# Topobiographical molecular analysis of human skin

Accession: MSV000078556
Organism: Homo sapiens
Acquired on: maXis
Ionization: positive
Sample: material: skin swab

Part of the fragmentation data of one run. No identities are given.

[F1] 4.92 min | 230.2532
228.2684 100%; 213.2354 19%; 212.9915 18%; 212.2363 53%; 186.9548 17%; 163.9361 19%; 141.9554 19%; 131.0176 20%; 120.9924 20%; 119.0865 22%; 113.0595 20%; 87.1047 18%

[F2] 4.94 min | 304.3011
300.9605 66%; 286.2784 81%; 264.2227 100%; 261.1937 63%; 259.1637 66%; 256.2680 97%; 256.0588 78%; 251.1924 63%; 251.1703 66%; 248.1326 63%; 228.1065 72%; 194.0668 91%; 193.1152 81%; 186.0908 66%; 175.0714 88%; 167.0757 63%; 161.1290 59%; 161.0911 59%

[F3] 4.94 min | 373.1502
358.1091 50%; 343.0783 91%; 323.0533 26%; 300.0600 48%; 299.0599 29%; 297.0703 25%; 285.0356 24%; 283.0617 22%; 282.0523 48%; 272.0620 31%; 257.0396 49%; 254.0545 25%; 229.0491 38%; 228.0382 22%; 211.0226 38%; 190.9991 22%; 183.0273 100%; 127.0412 31%

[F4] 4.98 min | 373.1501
371.1700 71%; 370.2976 71%; 358.1022 84%; 343.0841 84%; 327.0501 77%; 313.0373 77%; 300.0553 90%; 285.0420 81%; 280.1491 74%; 235.1383 68%; 229.0455 87%; 215.1296 74%; 211.0225 100%; 209.0063 68%; 206.2018 68%; 189.1175 81%; 155.1019 71%; 141.0969 71%

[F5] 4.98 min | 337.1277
335.2179 100%; 291.9816 42%; 249.8550 51%; 237.1731 42%; 227.0958 49%; 141.9815 44%; 140.1115 49%; 116.0578 44%; 106.0722 58%

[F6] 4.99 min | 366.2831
349.2602 67%; 348.2499 100%; 336.1989 48%; 267.1426 33%; 239.1706 34%; 215.1821 36%; 189.0506 33%; 184.0191 30%; 181.0510 36%; 170.0804 78%; 166.1262 31%; 159.1139 41%; 149.1289 38%; 140.9647 30%; 119.0865 47%; 107.0850 34%; 104.1075 41%; 93.0670 33%

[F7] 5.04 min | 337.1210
335.2992 57%; 335.2140 100%; 310.1211 68%; 276.0710 54%; 271.1677 51%; 268.8547 57%; 210.9914 73%; 183.1006 54%; 171.1374 51%; 105.0692 51%

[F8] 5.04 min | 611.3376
593.3766 100%; 592.9748 75%; 577.3018 71%; 482.6882 89%; 443.1925 100%; 437.1859 75%; 423.1974 79%; 365.1369 86%; 299.1148 82%; 275.2095 75%; 269.1775 75%; 266.1071 75%; 249.1171 79%; 246.9129 100%; 195.0652 75%; 194.1112 75%; 163.1467 82%; 97.1168 68%

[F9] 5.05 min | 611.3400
579.3475 37%; 575.3919 51%; 557.3447 64%; 513.2657 37%; 498.1144 37%; 471.2769 39%; 443.2059 37%; 395.1913 41%; 367.2202 39%; 365.1268 44%; 337.1028 37%; 264.1709 41%; 227.1286 100%; 227.0327 37%; 215.0769 42%; 188.1113 41%; 116.0834 42%; 115.0702 41%

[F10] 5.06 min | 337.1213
335.2167 100%; 314.0474 69%; 313.1004 57%; 310.1418 66%; 308.8966 60%; 307.1972 63%; 305.1308 60%; 301.1742 69%; 292.1459 63%; 281.2414 66%; 270.0587 89%; 247.9148 74%; 207.1477 57%; 167.8577 54%; 156.0416 54%; 135.1135 57%; 117.0493 57%; 105.0711 63%

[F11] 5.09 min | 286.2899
286.2884 5%; 270.2680 8%; 269.2708 21%; 268.2639 100%; 251.1703 8%; 250.2529 16%; 238.2551 6%; 232.2207 8%; 229.1045 7%; 217.1977 6%; 204.9789 8%; 169.1586 7%; 141.0874 8%; 117.0859 11%

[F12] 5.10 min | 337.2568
335.2210 100%; 335.1817 38%; 303.2274 40%; 295.2281 43%; 275.1560 47%; 253.9825 40%; 248.0450 55%; 239.2289 49%; 209.0839 43%; 208.0129 53%; 207.1364 43%; 151.9904 51%

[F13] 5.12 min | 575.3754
558.3344 24%; 557.3310 47%; 539.3234 45%; 416.2385 18%; 415.2324 52%; 399.2275 17%; 389.2363 17%; 388.2388 31%; 387.2379 100%; 370.2361 29%; 369.2268 92%; 365.1339 17%; 337.1020 18%; 245.1380 40%; 227.1252 81%; 171.1015 17%; 125.0949 25%; 107.0844 28%

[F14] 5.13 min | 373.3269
363.6894 6%; 355.2984 7%; 327.2908 6%; 314.1673 6%; 280.0757 6%; 279.2001 6%; 278.1194 8%; 270.1535 8%; 255.2484 26%; 254.2473 100%; 254.2169 8%; 252.0059 7%; 193.1621 8%; 191.1420 7%; 176.0803 6%; 165.1283 8%; 157.0615 9%; 95.0839 6%

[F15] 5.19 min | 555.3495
553.3366 9%; 457.2435 21%; 456.2358 14%; 415.2044 8%; 384.1403 9%; 376.0587 10%; 367.1405 8%; 347.2020 8%; 293.2147 10%; 231.1374 10%; 221.1373 9%; 143.1090 9%; 141.1139 100%; 135.0790 11%; 119.0832 16%; 116.0406 8%; 113.0913 8%; 107.0882 8%

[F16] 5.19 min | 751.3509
563.5883 7%; 439.1984 14%; 438.1994 21%; 437.1943 100%; 432.2394 10%; 427.2495 6%; 416.2195 6%; 415.2194 10%; 352.7325 6%; 337.2332 8%; 309.2184 6%; 283.1755 6%; 238.1662 6%; 212.1192 7%; 155.0623 6%; 146.0951 6%; 135.0813 6%; 119.0839 19%

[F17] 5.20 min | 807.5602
790.6953 5%; 692.1110 5%; 646.8536 5%; 438.1942 6%; 437.1934 8%; 415.2198 5%; 395.3169 8%; 394.3123 24%; 393.3094 100%; 392.2132 6%; 391.3081 7%; 336.3120 6%; 335.3057 17%; 268.2584 12%; 267.8254 5%; 236.1485 6%; 230.1343 5%; 119.0865 8%

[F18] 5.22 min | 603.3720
587.3279 12%; 586.3278 14%; 585.3286 50%; 569.3217 6%; 568.3219 17%; 567.3163 43%; 549.3017 10%; 416.2363 31%; 415.2336 100%; 398.2246 13%; 397.2221 41%; 379.2125 7%; 228.1312 9%; 227.1277 62%; 189.1110 8%; 171.0991 7%; 135.0807 10%; 125.0958 15%

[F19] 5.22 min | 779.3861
777.3792 6%; 535.2014 6%; 471.1304 8%; 459.2057 6%; 438.1987 31%; 437.2647 6%; 437.1945 100%; 416.2176 5%; 377.2083 6%; 366.1521 6%; 365.1315 10%; 278.9357 6%; 251.1619 6%; 161.0987 9%; 148.1278 5%; 146.0998 7%; 116.0642 6%; 105.0692 7%

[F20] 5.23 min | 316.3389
314.3252 27%; 278.2325 12%; 264.2068 10%; 256.2500 12%; 228.0977 14%; 226.1113 13%; 207.1166 10%; 193.0877 10%; 181.1180 10%; 174.0943 11%; 171.1192 10%; 151.0605 11%; 150.0604 18%; 149.0596 100%; 123.1188 11%; 80.9245 10%

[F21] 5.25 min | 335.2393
333.2016 85%; 333.1475 81%; 317.2126 77%; 294.0475 81%; 275.2063 81%; 257.9842 88%; 220.1008 73%; 213.1281 85%; 195.0958 92%; 179.0024 88%; 172.1402 100%; 151.0947 85%; 151.0629 77%; 130.0773 81%; 105.0346 88%

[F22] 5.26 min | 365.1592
362.1671 59%; 333.1584 62%; 297.8748 59%; 250.1947 100%; 244.1062 69%; 221.1196 59%; 215.1734 59%; 194.1583 62%; 163.0757 72%; 105.0294 56%

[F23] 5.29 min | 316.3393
282.2128 34%; 281.2098 59%; 264.8793 30%; 261.8883 27%; 239.8352 30%; 224.9587 30%; 219.1344 29%; 209.1242 30%; 208.9460 27%; 184.2107 29%; 151.0678 30%; 149.0587 100%; 148.1182 27%; 131.0792 27%; 119.0909 29%; 107.0388 27%; 106.0860 57%; 105.0324 47%

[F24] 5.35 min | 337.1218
335.2190 100%; 317.2232 52%; 305.2111 55%; 292.2366 45%; 274.0103 60%; 244.8834 48%; 237.1487 45%; 215.1268 48%; 213.0439 45%; 208.0934 45%; 197.0110 45%; 181.0538 48%; 125.1277 48%

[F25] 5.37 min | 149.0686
106.0387 19%; 105.0336 100%

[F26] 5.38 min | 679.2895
676.3169 8%; 625.3326 7%; 522.1456 7%; 508.3455 7%; 405.1739 7%; 393.1309 7%; 367.1445 13%; 366.1393 17%; 365.1857 8%; 365.1365 100%; 338.1092 10%; 337.1031 53%; 272.6952 7%; 253.0580 8%; 159.0862 8%; 151.0261 10%; 132.0939 8%; 127.0497 8%

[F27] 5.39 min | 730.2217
435.0789 22%; 434.0745 100%; 420.2508 8%; 417.0670 27%; 416.2498 11%; 416.1849 8%; 416.0676 66%; 378.2089 7%; 345.0600 10%; 337.1102 8%; 245.0698 7%; 213.1104 7%; 197.0101 24%; 194.1054 9%; 189.1161 8%; 177.1292 8%; 149.0594 30%; 105.0339 11%

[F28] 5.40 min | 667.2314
665.4031 3%; 611.3813 3%; 511.7356 3%; 466.0304 3%; 422.2626 3%; 414.1150 3%; 366.6566 3%; 356.0774 5%; 355.2122 3%; 355.0796 12%; 354.0804 19%; 353.0782 100%; 337.1009 4%; 292.1921 3%; 220.9509 3%; 163.1121 3%; 149.0591 5%; 135.0835 3%

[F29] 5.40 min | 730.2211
495.4557 10%; 435.0785 35%; 434.0748 96%; 416.0654 100%; 415.2471 12%; 411.1749 11%; 316.3241 9%; 285.0677 11%; 282.1224 11%; 257.0540 9%; 227.1226 13%; 215.0238 12%; 198.0139 13%; 197.0101 18%; 160.9877 25%; 151.0677 10%; 149.0594 40%; 105.0334 16%

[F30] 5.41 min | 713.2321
427.2492 10%; 417.0861 55%; 401.0929 15%; 400.1552 13%; 400.0788 24%; 399.0793 100%; 389.0929 12%; 352.0977 9%; 267.0551 13%; 249.0887 9%; 249.0405 10%; 241.0003 9%; 231.1402 9%; 219.0047 10%; 160.9938 12%; 149.0578 19%; 131.0814 10%; 105.0341 13%

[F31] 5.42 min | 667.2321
665.2419 10%; 611.4459 6%; 500.1583 6%; 440.1174 6%; 357.1562 10%; 355.0764 9%; 354.0793 30%; 353.7003 7%; 353.0775 100%; 351.2119 6%; 351.1216 8%; 288.1926 7%; 287.1776 8%; 268.0631 6%; 266.1104 8%; 259.0679 6%; 251.0161 6%; 149.0619 7%

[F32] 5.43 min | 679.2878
521.2471 11%; 520.6890 10%; 518.6947 11%; 498.9629 11%; 428.3352 9%; 404.2504 9%; 398.2329 9%; 367.1394 10%; 366.1409 21%; 365.1355 100%; 338.1086 30%; 337.1046 42%; 309.1171 10%; 286.0803 10%; 214.1161 9%; 150.9872 9%; 146.0975 11%; 105.0651 11%

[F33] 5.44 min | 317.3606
151.0639 2%; 150.0622 16%; 149.0602 100%; 106.0346 3%; 105.0336 25%

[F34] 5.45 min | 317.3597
150.0630 18%; 149.0596 100%; 105.0338 18%

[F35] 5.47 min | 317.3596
282.2526 3%; 281.2456 5%; 245.2264 5%; 218.1259 3%; 191.1007 2%; 182.9956 2%; 179.1443 2%; 177.1292 3%; 151.0690 3%; 150.0619 19%; 149.0598 100%; 137.1292 3%; 135.1158 3%; 111.1153 3%; 107.0819 2%; 106.0362 4%; 105.0335 16%; 95.0878 2%

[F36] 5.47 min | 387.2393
372.1811 16%; 371.1801 43%; 369.2124 11%; 359.1424 9%; 342.1280 9%; 341.1302 15%; 323.1212 18%; 237.1456 55%; 213.0891 10%; 192.1096 22%; 191.1059 100%; 173.0971 48%; 147.0791 15%; 145.0621 25%; 135.0805 22%; 121.0988 9%; 119.0886 9%; 115.0560 11%

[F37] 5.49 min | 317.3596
300.2673 4%; 299.2589 9%; 281.2462 6%; 263.2462 7%; 246.2319 5%; 211.1268 4%; 207.1696 5%; 179.1768 7%; 179.1431 4%; 163.1460 4%; 150.0618 18%; 149.0596 100%; 148.1180 4%; 142.0951 4%; 135.1158 4%; 125.1342 4%; 109.0994 5%; 105.0337 21%

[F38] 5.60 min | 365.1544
363.2480 79%; 341.1244 50%; 323.1211 68%; 321.1763 55%; 305.1140 100%; 240.1646 68%; 237.1577 55%; 213.1279 63%; 211.0981 53%; 209.1150 50%; 200.1684 74%; 171.1034 68%; 163.0730 53%; 151.1068 58%; 139.9914 66%; 93.0669 66%

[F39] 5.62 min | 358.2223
319.2021 9%; 311.1617 21%; 297.1854 9%; 263.2445 9%; 197.1617 9%; 196.0856 9%; 192.1103 38%; 191.1075 100%; 190.8591 9%; 163.0744 96%; 161.0935 29%; 149.0609 9%; 135.0789 15%; 130.0498 20%; 129.0662 17%; 119.0540 9%; 107.0458 13%; 105.0311 17%

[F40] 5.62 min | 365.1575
363.1567 100%; 344.1744 8%; 343.1277 7%; 341.1277 6%; 327.2121 7%; 327.1148 8%; 324.1191 7%; 323.0991 5%; 305.1358 7%; 267.1361 8%; 250.0971 8%; 233.1305 8%; 171.1139 7%; 117.0666 9%; 108.0904 7%

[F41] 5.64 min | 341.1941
326.1450 6%; 325.1437 16%; 192.1092 12%; 191.1064 100%; 173.0946 13%; 163.0755 19%; 161.0961 7%; 145.0641 9%; 136.0818 8%; 135.0806 18%; 133.0651 18%; 131.0488 4%; 117.0694 4%; 115.0530 5%; 107.0497 6%; 105.0683 6%; 105.0308 4%; 103.0540 5%

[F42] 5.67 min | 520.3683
518.0743 23%; 517.2993 25%; 502.3264 47%; 484.7869 22%; 443.2342 29%; 442.1131 28%; 342.2812 22%; 219.0901 20%; 215.1616 24%; 208.8884 20%; 184.0743 100%; 166.0669 20%; 163.0746 53%; 159.1264 21%; 124.9991 58%; 115.0788 24%; 104.1062 50%; 98.9870 21%

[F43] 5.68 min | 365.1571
363.1586 100%; 302.2795 29%; 268.1671 44%; 261.1423 27%; 219.0754 35%; 209.1161 17%; 190.8508 28%

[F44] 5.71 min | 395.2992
393.2176 73%; 392.2641 73%; 379.3048 65%; 373.1877 81%; 355.1897 81%; 352.8405 100%; 337.0961 77%; 335.2236 62%; 331.2267 77%; 317.2482 54%; 312.1970 73%; 303.1891 88%; 280.1489 88%; 267.1229 73%; 193.1980 81%; 107.0860 73%

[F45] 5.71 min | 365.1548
363.1587 100%; 347.2906 57%; 244.1059 54%; 125.0787 51%; 125.0186 51%

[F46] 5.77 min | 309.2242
291.1952 16%; 277.2153 6%; 273.1863 6%; 249.1423 8%; 236.0692 6%; 227.1708 6%; 195.1208 8%; 194.1264 27%; 193.1623 6%; 193.1230 100%; 192.0972 6%; 163.1493 7%; 163.0452 8%; 147.1158 6%; 147.0820 6%; 123.0474 15%; 121.0669 7%; 91.0545 6%

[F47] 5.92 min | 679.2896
677.3347 11%; 526.2794 6%; 419.7216 7%; 367.1431 8%; 366.1398 44%; 365.1357 100%; 341.2397 13%; 338.1056 35%; 337.2312 6%; 337.1056 94%; 335.1915 9%; 319.2129 6%; 301.1642 6%; 289.1925 8%; 289.1080 6%; 212.7683 6%; 105.0306 6%; 102.0667 7%

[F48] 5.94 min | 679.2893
677.3392 7%; 491.3711 7%; 414.0789 7%; 366.1402 12%; 365.1369 87%; 339.1047 9%; 338.2672 7%; 338.1052 36%; 337.1803 10%; 337.1056 100%; 335.1797 8%; 317.1806 8%; 296.0486 7%; 259.0966 7%; 227.1288 7%; 215.1267 8%; 196.0216 7%; 135.1183 8%

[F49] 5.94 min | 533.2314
531.3708 15%; 521.1492 7%; 513.8249 6%; 510.5493 7%; 505.1554 5%; 504.1356 18%; 503.1365 26%; 409.2061 8%; 370.0854 6%; 365.1470 15%; 363.1321 16%; 362.1274 100%; 361.1009 6%; 347.1760 6%; 342.0806 6%; 163.0753 21%; 117.0559 8%; 105.0337 27%

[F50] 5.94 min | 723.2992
717.3544 8%; 662.8952 8%; 553.3132 8%; 511.1739 8%; 474.9011 8%; 386.2617 20%; 385.2676 80%; 383.1042 15%; 382.1131 25%; 381.1096 100%; 378.1783 9%; 365.1357 16%; 351.1772 8%; 312.8791 8%; 165.0543 8%; 163.0782 8%; 143.0829 8%; 124.0802 8%

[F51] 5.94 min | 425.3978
423.2112 3%; 377.1351 4%; 365.1351 3%; 340.1549 3%; 337.1402 3%; 326.2650 3%; 324.3187 8%; 323.3149 26%; 322.3110 100%; 302.7568 3%; 186.1044 3%; 178.9997 4%; 141.1134 4%; 112.0766 4%; 110.1047 3%; 107.0855 7%

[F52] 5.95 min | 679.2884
617.6948 4%; 512.2213 4%; 509.2245 5%; 390.6788 4%; 366.1386 13%; 365.1342 92%; 338.1068 21%; 337.1042 100%; 333.2088 4%; 301.1432 4%; 260.2048 4%; 205.1182 4%; 204.0661 5%; 200.1008 5%; 199.1317 5%; 121.0996 5%; 109.1014 4%; 99.0483 4%

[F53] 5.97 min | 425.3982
423.2761 3%; 423.2434 3%; 423.1968 4%; 399.2328 3%; 324.3117 5%; 323.3145 13%; 322.3096 100%; 307.2040 3%; 275.1596 3%; 230.0894 3%; 213.1306 3%; 196.0881 3%; 182.1171 3%; 163.0018 5%; 160.1336 10%; 131.1068 6%; 115.0723 4%; 99.0520 10%

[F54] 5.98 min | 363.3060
361.3535 32%; 327.2664 29%; 325.1423 29%; 293.8527 40%; 287.1703 40%; 190.1235 36%; 164.0767 21%; 163.0743 100%; 160.9926 33%; 133.0851 30%; 106.0363 32%; 105.0324 43%

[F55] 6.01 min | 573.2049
552.7990 45%; 536.7344 53%; 521.3333 47%; 459.2401 41%; 423.8537 47%; 399.2357 41%; 383.2471 43%; 328.2125 41%; 245.1354 49%; 227.1288 39%; 225.1615 47%; 209.1587 41%; 161.1291 49%; 155.0994 100%; 154.0933 43%; 149.0608 41%; 133.0993 47%; 127.0768 45%

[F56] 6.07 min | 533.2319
521.1472 7%; 505.1422 2%; 504.1385 11%; 503.1379 19%; 400.1140 5%; 399.1123 13%; 382.1015 6%; 381.1010 8%; 364.1199 2%; 363.1292 19%; 362.1284 100%; 301.1057 4%; 295.0830 3%; 233.1913 3%; 179.0035 3%; 164.0816 4%; 163.0749 13%; 105.0331 23%

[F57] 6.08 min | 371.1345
351.1510 9%; 337.2788 8%; 313.0594 12%; 311.0529 11%; 295.0232 12%; 253.0107 11%; 242.9890 8%; 237.0053 23%; 235.0071 8%; 222.9711 8%; 209.0273 8%; 196.9690 13%; 191.0113 10%; 164.9995 11%; 164.0781 18%; 163.0747 82%; 106.0342 12%; 105.0336 100%

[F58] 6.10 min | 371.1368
369.1382 12%; 369.1158 6%; 354.2760 6%; 319.0597 5%; 313.0534 5%; 309.1237 5%; 295.0250 5%; 260.1855 5%; 240.0043 5%; 202.9882 6%; 196.9773 6%; 183.0144 6%; 165.0779 6%; 164.0798 11%; 163.0742 100%; 149.0074 5%; 135.0442 6%; 105.0333 60%

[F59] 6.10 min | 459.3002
414.0799 9%; 338.0445 11%; 328.0648 7%; 323.1659 7%; 310.2099 5%; 309.2034 24%; 253.1480 18%; 252.0058 6%; 235.1306 7%; 192.1081 17%; 191.1063 100%; 173.0943 18%; 163.0750 19%; 147.0842 6%; 136.0848 12%; 135.0802 23%; 107.0503 7%; 105.0336 16%

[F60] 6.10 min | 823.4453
650.8489 4%; 626.2029 5%; 527.9951 4%; 483.2597 5%; 483.0459 4%; 482.2577 35%; 481.2554 100%; 461.2613 4%; 441.3398 4%; 367.1393 4%; 366.1401 24%; 365.1373 42%; 323.2854 4%; 295.0879 4%; 263.1862 5%; 220.8474 5%; 193.1012 5%; 179.1064 4%

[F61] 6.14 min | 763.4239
761.2209 5%; 494.2312 5%; 489.2405 5%; 437.0840 6%; 435.0872 5%; 427.0960 4%; 423.3218 4%; 423.0922 5%; 422.2348 13%; 421.2319 100%; 420.0710 6%; 417.0875 5%; 366.1447 7%; 365.1372 27%; 333.2637 4%; 321.1400 5%; 247.1379 4%; 221.0531 5%

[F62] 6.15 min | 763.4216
761.4963 6%; 759.2213 4%; 725.4600 5%; 626.7158 4%; 542.9563 5%; 446.3159 5%; 437.0891 4%; 436.0898 6%; 435.0931 6%; 427.1042 7%; 425.0986 7%; 423.2351 6%; 422.2341 22%; 421.2328 100%; 419.1816 4%; 366.1365 7%; 365.1371 38%; 207.1564 6%

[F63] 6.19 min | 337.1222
335.2209 100%; 313.2165 42%; 301.0949 42%; 281.1714 44%; 263.2347 50%; 262.9638 38%; 245.2254 40%; 236.1698 50%; 227.1735 38%; 222.0042 44%; 210.0825 40%; 193.1289 37%; 186.1260 40%; 172.9888 37%; 151.0970 37%; 142.9341 40%; 135.0789 46%; 105.0304 37%

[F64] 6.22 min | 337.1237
335.2190 26%; 335.1263 100%; 319.2802 36%; 296.1614 26%; 295.1612 30%; 251.0947 29%; 243.8979 32%; 236.1699 30%; 211.1155 34%; 198.9523 27%; 182.0073 26%; 112.1186 26%

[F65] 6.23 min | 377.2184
375.3588 4%; 375.2472 5%; 374.3679 4%; 347.1611 4%; 345.1931 4%; 341.2631 5%; 335.1286 11%; 299.2660 5%; 299.2419 6%; 298.2418 16%; 297.2397 100%; 236.1179 4%; 223.1314 5%; 201.1598 5%; 195.1179 4%; 176.0619 4%; 151.0946 11%

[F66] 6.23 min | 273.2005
271.2068 21%; 271.1348 22%; 257.2501 21%; 256.1806 51%; 255.1735 100%; 225.1265 98%; 210.1024 31%; 198.1371 22%; 197.1344 100%; 197.0947 20%; 182.1086 62%; 168.0872 22%; 143.0852 26%; 142.0799 21%; 131.0928 30%; 129.0689 21%; 128.0647 26%; 125.1277 20%

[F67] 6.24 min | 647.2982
645.1961 4%; 621.4265 4%; 339.1106 6%; 338.1060 6%; 337.1050 30%; 336.1770 5%; 336.1284 39%; 335.1257 100%; 315.1267 4%; 291.1906 4%; 282.0290 4%; 275.2556 5%; 240.1092 4%; 186.1125 5%; 181.1125 4%; 177.1107 5%; 149.0585 5%; 125.0209 4%

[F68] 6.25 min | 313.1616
299.0562 9%; 295.2195 5%; 295.1768 10%; 263.2348 8%; 225.2241 9%; 211.1704 13%; 207.2165 8%; 207.1622 7%; 167.0320 8%; 156.1062 9%; 150.1406 8%; 150.0280 25%; 149.0593 21%; 149.0233 100%; 123.0812 8%; 105.0331 18%; 91.0541 42%

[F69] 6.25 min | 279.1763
263.2388 5%; 261.2226 4%; 239.0875 3%; 223.1017 6%; 220.1095 3%; 205.0785 3%; 167.1456 3%; 167.0327 5%; 153.0954 3%; 150.0265 18%; 149.0230 100%; 135.1159 3%; 123.1187 8%; 122.1038 5%; 121.0310 17%; 119.0909 3%; 98.1028 4%; 93.0305 4%

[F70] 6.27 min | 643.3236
369.1319 4%; 367.1422 15%; 366.1387 30%; 365.1354 100%; 362.8978 3%; 354.1343 4%; 347.1745 4%; 330.8437 4%; 305.0514 4%; 304.0868 4%; 235.0988 4%; 231.1345 4%; 219.1345 4%; 199.1277 4%; 199.0899 4%; 193.0814 3%; 193.0104 4%; 137.1387 3%

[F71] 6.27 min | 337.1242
335.1217 100%; 295.1669 36%; 222.1082 34%; 212.0903 30%; 155.9673 23%; 151.0892 24%

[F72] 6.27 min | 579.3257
577.3323 15%; 545.3765 6%; 522.8235 6%; 515.9816 8%; 450.2001 6%; 430.2013 6%; 302.1436 11%; 301.1430 100%; 291.2654 6%; 273.1817 6%; 232.1421 6%; 226.0635 6%; 203.7711 7%; 187.1393 6%; 169.1199 6%; 121.0254 6%; 106.0763 6%; 105.0346 6%

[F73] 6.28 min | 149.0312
130.0163 52%; 121.0281 100%; 105.0368 55%

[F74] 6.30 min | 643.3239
606.3880 9%; 605.3896 11%; 564.3204 15%; 437.2943 9%; 367.1399 11%; 366.1393 36%; 365.1382 100%; 336.1956 8%; 319.3338 10%; 318.1799 12%; 317.1757 16%; 256.7754 9%; 255.2326 16%; 243.1691 8%; 227.2015 9%; 223.1316 10%; 188.1143 8%; 95.0821 9%
